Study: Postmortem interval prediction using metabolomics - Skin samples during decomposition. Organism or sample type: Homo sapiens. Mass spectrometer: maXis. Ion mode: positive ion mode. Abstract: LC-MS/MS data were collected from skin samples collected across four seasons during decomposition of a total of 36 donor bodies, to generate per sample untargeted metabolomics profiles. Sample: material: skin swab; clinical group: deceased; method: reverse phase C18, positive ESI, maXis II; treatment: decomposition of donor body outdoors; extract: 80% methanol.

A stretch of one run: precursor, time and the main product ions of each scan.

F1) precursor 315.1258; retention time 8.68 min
peak_mz = 105.019 149.023 149.063 150.072 190.038 245.218 259.248 295.229 297.268 313.324
rel. int. = 211 69 1000 238 211 169 253 134 146 161

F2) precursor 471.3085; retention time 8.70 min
peak_mz = 95.090 107.083 112.116 151.121 177.161 178.080 191.104 198.128 215.132 219.209 270.234 280.144 295.233 319.109 354.274 453.453 469.353 471.302
rel. int. = 24 25 22 22 29 37 32 31 30 23 28 22 29 28 33 23 51 1000

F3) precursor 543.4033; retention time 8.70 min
peak_mz = 113.040 191.163 218.038 245.043 250.065 250.241 273.191 297.237 325.315 373.346 385.293 460.390 489.421 540.433 540.504 541.354 541.416 543.404
rel. int. = 32 26 30 30 24 31 27 25 24 23 23 25 26 29 25 44 34 1000

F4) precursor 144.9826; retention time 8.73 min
peak_mz = 103.920 103.960 121.960 124.031 131.939 144.987
rel. int. = 138 151 562 39 151 1000

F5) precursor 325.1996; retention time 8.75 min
peak_mz = 130.142 136.978 140.111 173.127 207.137 256.269 257.722 266.988 267.122 269.137 285.240 305.225 305.245 323.122 323.260 325.201
rel. int. = 32 62 73 63 62 67 96 56 29 44 38 64 44 62 36 1000

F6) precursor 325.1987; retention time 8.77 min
peak_mz = 153.031 287.213 292.250 307.256 323.262 325.202
rel. int. = 73 73 51 41 83 1000

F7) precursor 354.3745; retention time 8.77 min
peak_mz = 103.081 226.232 256.200 284.265 284.304 285.293 297.303 298.314 310.282 352.223 352.275 352.364
rel. int. = 1000 610 573 585 744 488 829 524 659 415 390 585

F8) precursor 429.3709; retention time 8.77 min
peak_mz = 93.057 95.064 111.085 111.119 163.074 227.217 244.085 271.191 288.259 303.268 393.338 393.359 407.246 411.332 411.367 412.347 427.340 429.365
rel. int. = 161 130 138 224 163 147 135 145 145 203 240 245 135 303 594 170 138 1000

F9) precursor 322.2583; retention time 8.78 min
peak_mz = 98.987 137.001 217.192 303.239 322.255
rel. int. = 204 238 94 133 1000

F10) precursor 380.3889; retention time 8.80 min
peak_mz = 95.088 97.097 98.963 98.989 99.086 161.114 163.083 164.049 174.032 182.120 268.244 326.331 339.393 345.316 360.151 363.351 378.294 380.392
rel. int. = 180 133 130 141 191 168 110 110 122 149 171 138 66 83 110 108 86 1000

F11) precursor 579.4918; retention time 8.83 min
peak_mz = 113.096 123.085 161.125 189.112 267.267 275.198 277.156 277.217 278.225 279.218 295.226 296.224 560.480 561.495 564.513 577.445 577.508 579.492
rel. int. = 94 134 96 251 221 97 100 1000 172 228 937 333 105 129 93 115 108 138

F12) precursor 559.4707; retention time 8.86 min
peak_mz = 95.085 151.105 153.090 175.091 185.159 223.186 229.164 261.221 278.231 279.194 279.232 280.245 280.264 283.202 320.205 332.259 388.351 557.388
rel. int. = 107 98 97 91 94 87 109 117 96 207 1000 103 113 114 96 103 96 143

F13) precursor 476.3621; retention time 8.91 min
peak_mz = 91.045 95.072 107.084 123.112 166.062 180.121 191.115 192.051 193.059 194.158 198.174 210.111 264.244 273.267 458.201 458.321 461.351 461.419
rel. int. = 287 238 309 305 292 260 265 1000 386 287 327 314 247 363 247 735 265 242

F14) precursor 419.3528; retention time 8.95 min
peak_mz = 95.080 107.071 111.110 113.100 168.183 209.138 237.008 257.217 264.190 283.191 295.212 304.055 325.222 327.150 363.330 417.374 417.414 419.358
rel. int. = 98 87 121 121 87 101 138 119 103 87 77 80 72 87 94 107 79 1000

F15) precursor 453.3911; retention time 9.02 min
peak_mz = 95.088 105.074 135.121 137.127 161.136 163.147 179.142 180.149 186.174 188.170 197.153 198.157 215.164 217.157 239.239 251.198 450.429 451.437
rel. int. = 379 308 246 254 429 242 1000 337 250 362 325 425 788 246 417 242 388 412

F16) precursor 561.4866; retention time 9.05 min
peak_mz = 143.110 209.026 247.214 262.250 277.209 277.228 278.222 279.239 280.181 280.243 293.170 296.257 323.269 543.477 544.495 545.500 559.432 561.488
rel. int. = 82 83 98 161 182 129 195 232 81 81 105 121 83 202 87 93 159 1000

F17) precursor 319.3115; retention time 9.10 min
peak_mz = 145.090 169.037 201.154 275.198 303.202
rel. int. = 1000 632 735 235 735

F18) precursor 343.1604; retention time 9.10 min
peak_mz = 105.036 106.086 162.900 163.041 163.073 164.069 229.070 233.149 283.163 341.205 341.236 343.165
rel. int. = 343 148 94 271 1000 198 50 151 138 69 198 110

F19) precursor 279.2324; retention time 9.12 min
peak_mz = 109.010 121.104 125.138 141.128 161.132 166.827 167.147 168.122 187.999 195.136 219.097 261.182 262.220 263.207 263.236 279.234
rel. int. = 320 104 312 186 190 78 234 234 48 186 325 186 372 251 229 1000

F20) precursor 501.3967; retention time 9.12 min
peak_mz = 163.075 164.073 179.178 217.097 238.186 241.161 323.136 323.280 323.298 323.324 331.275 441.345 447.379 499.256 499.306 499.338 499.384 501.399
rel. int. = 238 151 141 136 117 156 119 231 315 228 122 134 144 203 365 871 590 1000

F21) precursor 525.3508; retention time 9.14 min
peak_mz = 107.092 161.138 175.143 177.168 187.137 209.131 223.161 231.212 239.158 244.111 250.234 265.234 268.269 480.486 505.427 506.433 523.514 525.351
rel. int. = 60 76 48 62 65 55 62 53 51 57 49 76 47 64 47 55 117 1000

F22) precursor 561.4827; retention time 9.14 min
peak_mz = 93.070 95.088 121.100 125.102 174.136 185.157 261.202 262.258 275.171 279.232 280.242 282.281 296.243 297.237 542.480 543.492 559.430 561.476
rel. int. = 122 281 277 145 166 195 234 240 126 1000 352 130 147 151 176 155 238 785

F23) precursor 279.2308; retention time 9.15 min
peak_mz = 95.086 96.091 109.102 111.120 113.096 119.085 123.080 123.121 135.109 145.087 151.111 183.140 183.153 184.167 233.123 233.169 253.010 261.212
rel. int. = 734 937 836 658 557 671 671 633 583 734 557 608 658 545 1000 671 785 608

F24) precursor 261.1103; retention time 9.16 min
peak_mz = 183.146 261.111
rel. int. = 44 1000

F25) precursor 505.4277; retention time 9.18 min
peak_mz = 95.088 128.081 145.107 161.136 163.143 187.139 205.157 223.168 224.180 242.214 252.176 266.257 323.292 445.393 487.375 487.415 488.363 505.422
rel. int. = 553 229 277 217 241 415 332 1000 300 245 229 257 237 281 747 636 221 407

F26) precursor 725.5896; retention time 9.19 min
peak_mz = 145.110 251.251 262.254 284.227 285.277 294.240 405.283 426.394 466.349 469.349 546.501 546.536 564.531 708.580 709.582 721.641 723.567 725.589
rel. int. = 34 43 273 31 52 34 33 35 37 37 51 62 38 114 50 38 85 1000

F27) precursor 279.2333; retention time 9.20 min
peak_mz = 109.107 123.118 166.133 182.130 209.158 261.182 279.232
rel. int. = 296 165 181 250 412 204 1000

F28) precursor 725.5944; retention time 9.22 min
peak_mz = 95.038 239.150 242.185 262.251 303.237 319.239 413.357 429.380 498.318 522.394 546.484 546.524 648.422 664.456 708.577 723.558 723.587 725.592
rel. int. = 27 25 30 72 28 28 31 28 28 25 25 37 26 35 50 76 59 1000

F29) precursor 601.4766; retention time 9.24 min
peak_mz = 169.159 177.176 215.134 261.030 283.271 319.192 319.217 320.226 320.283 321.229 322.248 365.133 374.272 411.362 412.361 598.470 599.464 601.478
rel. int. = 62 56 73 54 70 118 145 176 68 234 57 78 62 207 123 98 321 1000

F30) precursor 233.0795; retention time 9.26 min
peak_mz = 130.057 169.062 233.081
rel. int. = 57 142 1000

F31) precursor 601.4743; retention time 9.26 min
peak_mz = 201.156 261.119 279.218 279.252 290.229 310.287 319.194 320.199 320.228 321.197 321.243 322.306 336.308 363.243 365.124 599.418 599.475 601.479
rel. int. = 51 58 50 56 55 73 155 99 51 58 188 50 64 76 84 59 313 1000

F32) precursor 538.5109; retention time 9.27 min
peak_mz = 93.076 135.119 155.112 189.155 208.181 230.129 256.264 257.267 265.252 279.235 280.230 282.270 300.291 520.512 521.464 521.513 536.476 538.519
rel. int. = 123 128 126 153 126 135 1000 209 279 507 137 452 123 520 342 143 153 592

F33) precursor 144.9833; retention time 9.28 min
peak_mz = 103.959 116.972 121.967 122.076 123.965 144.980
rel. int. = 103 143 1000 34 111 930

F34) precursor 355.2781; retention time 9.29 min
peak_mz = 154.130 338.336 353.216
rel. int. = 1000 712 661

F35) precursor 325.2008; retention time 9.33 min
peak_mz = 108.090 322.950 322.986 325.197
rel. int. = 119 68 100 1000

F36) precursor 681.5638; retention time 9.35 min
peak_mz = 111.078 145.092 223.136 283.258 284.243 337.108 338.100 339.112 365.085 365.133 366.142 367.144 414.301 678.517 678.564 679.418 679.546 681.561
rel. int. = 13 13 14 23 13 121 23 21 42 298 58 17 14 24 20 21 105 1000

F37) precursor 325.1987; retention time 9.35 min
peak_mz = 161.128 181.101 249.090 323.128 323.235 323.298 325.196
rel. int. = 80 144 125 90 47 86 1000

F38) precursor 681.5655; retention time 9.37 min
peak_mz = 263.124 309.240 309.281 336.293 337.049 337.103 338.106 365.021 365.084 365.133 366.137 373.128 464.393 663.457 678.580 679.391 679.550 681.558
rel. int. = 17 19 39 17 34 142 54 34 28 269 87 17 17 23 29 30 87 1000

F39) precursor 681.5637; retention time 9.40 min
peak_mz = 104.064 123.044 143.083 283.265 284.247 337.105 338.119 338.201 339.114 357.241 365.137 366.148 402.052 428.269 598.537 679.402 679.546 681.566
rel. int. = 37 25 25 27 36 260 70 25 27 24 357 83 32 29 25 35 124 1000

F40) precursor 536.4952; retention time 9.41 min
peak_mz = 173.125 177.050 208.200 226.216 245.239 253.275 262.253 263.246 280.267 282.269 299.244 337.107 360.027 507.247 518.460 518.515 519.512 533.284
rel. int. = 171 185 282 297 200 244 1000 371 315 218 194 185 182 197 382 250 279 209

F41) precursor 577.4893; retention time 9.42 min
peak_mz = 94.077 177.128 261.110 265.254 277.217 279.234 280.244 295.232 296.253 297.248 321.228 337.105 405.386 557.509 574.420 574.492 575.447 577.481
rel. int. = 249 275 426 495 761 823 344 751 289 302 315 321 272 269 413 604 581 1000

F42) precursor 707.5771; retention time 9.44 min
peak_mz = 95.090 115.078 117.059 117.094 175.135 215.154 233.165 250.195 295.220 309.257 365.072 365.135 366.137 407.307 411.354 689.581 705.534 707.575
rel. int. = 52 110 71 126 126 50 119 51 84 67 55 386 120 55 63 55 52 1000

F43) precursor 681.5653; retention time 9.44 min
peak_mz = 169.125 176.061 262.210 283.261 309.072 309.255 309.292 337.104 338.107 365.135 366.148 367.289 379.104 379.248 425.312 678.539 679.536 681.562
rel. int. = 34 47 35 50 34 61 43 164 34 375 102 41 33 61 48 52 100 1000

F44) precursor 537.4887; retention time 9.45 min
peak_mz = 91.058 109.103 124.087 135.097 148.119 155.128 179.105 197.192 232.124 245.224 250.224 262.257 264.251 296.250 352.195 518.477 519.499 535.471
rel. int. = 301 389 279 248 310 381 358 243 283 363 226 761 230 226 226 1000 416 416

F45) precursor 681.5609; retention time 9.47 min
peak_mz = 95.089 145.103 273.203 303.131 309.280 337.107 338.069 338.094 365.136 366.059 366.134 367.124 371.198 440.144 638.444 679.493 679.532 681.552
rel. int. = 47 73 44 55 107 295 46 100 594 60 164 76 56 46 41 76 128 1000

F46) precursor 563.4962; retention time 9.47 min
peak_mz = 119.081 161.142 233.234 262.253 264.268 266.236 281.250 310.247 321.252 360.055 387.374 519.425 544.474 544.511 545.509 546.459 561.441 563.503
rel. int. = 131 154 154 170 579 129 158 193 129 127 129 137 187 205 270 151 164 1000

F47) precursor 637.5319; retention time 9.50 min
peak_mz = 171.098 191.170 263.227 279.231 280.260 297.240 298.240 321.287 323.289 337.117 397.314 399.314 592.531 634.490 635.393 635.496 635.525 637.531
rel. int. = 41 39 51 184 50 344 50 56 80 63 49 40 41 43 62 72 52 1000

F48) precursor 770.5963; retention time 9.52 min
peak_mz = 122.102 227.131 240.196 245.229 250.249 262.255 263.253 280.250 572.536 573.542 574.533 590.494 590.551 591.539 752.598 753.566 753.610 754.621
rel. int. = 62 67 62 86 101 1000 258 102 146 61 65 115 255 76 355 165 126 139

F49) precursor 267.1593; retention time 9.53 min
peak_mz = 133.104 231.054 235.191 249.140
rel. int. = 482 1000 470 337

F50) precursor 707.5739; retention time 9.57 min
peak_mz = 101.062 117.071 117.095 170.181 176.138 227.204 233.208 298.255 310.282 339.302 364.233 365.044 365.136 366.128 524.427 704.637 705.641 707.573
rel. int. = 57 72 62 49 65 100 72 56 50 57 62 57 385 133 50 51 71 1000

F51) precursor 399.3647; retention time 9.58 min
peak_mz = 97.073 109.099 110.060 189.165 210.978 255.201 303.284 338.325 381.421 384.403 397.390
rel. int. = 699 1000 675 603 627 313 362 904 398 386 844

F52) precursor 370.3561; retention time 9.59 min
peak_mz = 95.085 109.101 125.136 147.121 161.134 162.144 163.146 175.145 177.163 189.164 215.181 219.207 229.205 233.226 245.219 257.228 287.263 370.357
rel. int. = 296 182 111 230 387 146 153 228 124 140 282 110 153 215 116 186 154 1000

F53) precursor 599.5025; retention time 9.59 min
peak_mz = 109.101 121.103 157.059 213.172 251.194 265.237 279.235 284.249 297.233 299.259 317.261 319.215 320.293 321.283 411.359 413.382 456.387 599.501
rel. int. = 70 80 86 74 78 83 165 84 153 70 78 86 83 109 73 139 76 1000

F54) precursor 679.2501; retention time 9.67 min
peak_mz = 153.093 163.151 165.074 201.164 243.101 283.263 298.274 311.260 325.203 337.112 361.260 364.999 365.135 366.142 367.185 477.418 677.490 677.541
rel. int. = 68 92 64 76 71 169 67 76 61 383 79 105 1000 134 63 63 86 68

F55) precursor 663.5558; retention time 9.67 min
peak_mz = 116.106 179.096 228.188 266.167 274.051 309.217 337.097 347.303 383.169 447.325 577.317 602.454 625.442 660.493 660.524 661.503 661.530 663.555
rel. int. = 61 47 46 51 56 43 51 44 53 42 59 40 50 120 123 89 107 1000

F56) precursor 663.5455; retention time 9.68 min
peak_mz = 182.096 183.003 266.210 269.250 279.240 284.260 290.208 343.213 345.294 365.140 366.139 368.318 608.363 626.492 660.441 660.526 661.528 663.551
rel. int. = 30 31 26 23 31 30 32 28 41 25 25 22 24 39 34 136 136 1000

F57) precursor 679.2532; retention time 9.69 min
peak_mz = 187.137 209.109 228.170 265.270 299.196 310.258 337.103 338.106 339.076 339.103 365.020 365.078 365.130 366.134 381.242 421.324 439.214 613.483
rel. int. = 58 52 77 48 51 64 548 130 48 98 54 234 1000 186 51 56 63 55

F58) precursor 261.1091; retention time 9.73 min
peak_mz = 216.076 261.110
rel. int. = 70 1000

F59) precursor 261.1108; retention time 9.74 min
peak_mz = 259.111 261.114
rel. int. = 78 1000

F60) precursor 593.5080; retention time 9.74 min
peak_mz = 170.124 180.086 277.183 279.207 293.242 296.265 297.023 309.247 310.294 311.264 312.288 328.360 337.189 383.346 423.210 576.411 590.530 593.513
rel. int. = 107 110 65 60 91 68 77 90 65 146 61 65 64 71 80 68 80 1000
